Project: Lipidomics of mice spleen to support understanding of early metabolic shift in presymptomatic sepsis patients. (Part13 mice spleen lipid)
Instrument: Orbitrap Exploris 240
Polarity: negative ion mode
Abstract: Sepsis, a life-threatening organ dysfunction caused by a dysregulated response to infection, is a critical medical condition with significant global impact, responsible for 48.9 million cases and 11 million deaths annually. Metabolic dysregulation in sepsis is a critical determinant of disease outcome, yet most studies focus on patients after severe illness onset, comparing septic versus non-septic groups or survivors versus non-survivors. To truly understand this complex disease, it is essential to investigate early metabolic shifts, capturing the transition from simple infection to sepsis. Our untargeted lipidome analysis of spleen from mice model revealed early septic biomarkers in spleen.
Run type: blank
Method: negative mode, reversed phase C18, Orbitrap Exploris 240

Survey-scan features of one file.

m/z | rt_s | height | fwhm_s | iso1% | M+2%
824.144 | 266 | 3.2e5 | 5 | 82 | 68
717.104 | 266 | 2.9e5 | 6 | 49 | 52
653.088 | 266 | 1.8e5 | 5 | 63 | -
294.885 | 266 | 1.3e5 | 47 | - | -
830.094 | 266 | 1.3e5 | 10 | - | -
829.095 | 266 | 1.3e5 | 9 | - | -
788.145 | 266 | 1.1e5 | 5 | - | -
802.138 | 266 | 1.1e5 | 11 | - | -
875.142 | 267 | 8.6e5 | 9 | 82 | 57
203.087 | 267 | 5.3e5 | 7 | - | -
787.999 | 267 | 2.0e5 | 5 | - | -
836.031 | 267 | 1.9e5 | 5 | - | -
507.121 | 267 | 1.2e5 | 10 | - | -
227.495 | 267 | 1.1e5 | 5 | - | -
719.148 | 267 | 1.1e5 | 10 | - | -
521.082 | 267 | 2.8e5 | 5 | 50 | -
1027.161 | 267 | 2.7e5 | 3 | 73 | -
746.025 | 267 | 2.4e5 | 5 | 68 | 75
297.047 | 267 | 2.2e5 | 5 | - | -
203.074 | 267 | 2.2e5 | 7 | - | -
567.087 | 267 | 1.6e5 | 5 | - | -
761.149 | 267 | 1.2e5 | 4 | - | -
446.906 | 267 | 1.2e5 | 6 | - | -
373.045 | 267 | 1.1e5 | 7 | - | -
848.043 | 267 | 1.1e5 | 5 | - | -
639.127 | 268 | 1.2e6 | 4 | - | -
593.122 | 268 | 9.7e5 | 5 | 54 | 33
1188.251 | 268 | 9.6e5 | 4 | 97 | 64
1098.201 | 268 | 9.0e5 | 3 | 96 | 64
1187.250 | 268 | 7.9e5 | 3 | - | -
640.128 | 268 | 7.9e5 | 4 | 65 | 29
1097.202 | 268 | 7.7e5 | 3 | - | -
761.996 | 268 | 5.4e5 | 6 | 51 | -
722.049 | 268 | 4.5e5 | 5 | - | -
683.135 | 268 | 4.5e5 | 5 | 63 | 39
723.050 | 268 | 3.9e5 | 5 | 63 | 30
772.026 | 268 | 3.2e5 | 5 | 64 | -
720.992 | 268 | 2.7e5 | 5 | 47 | 47
729.025 | 268 | 2.5e5 | 4 | 51 | 94
1026.162 | 268 | 2.4e5 | 3 | - | -
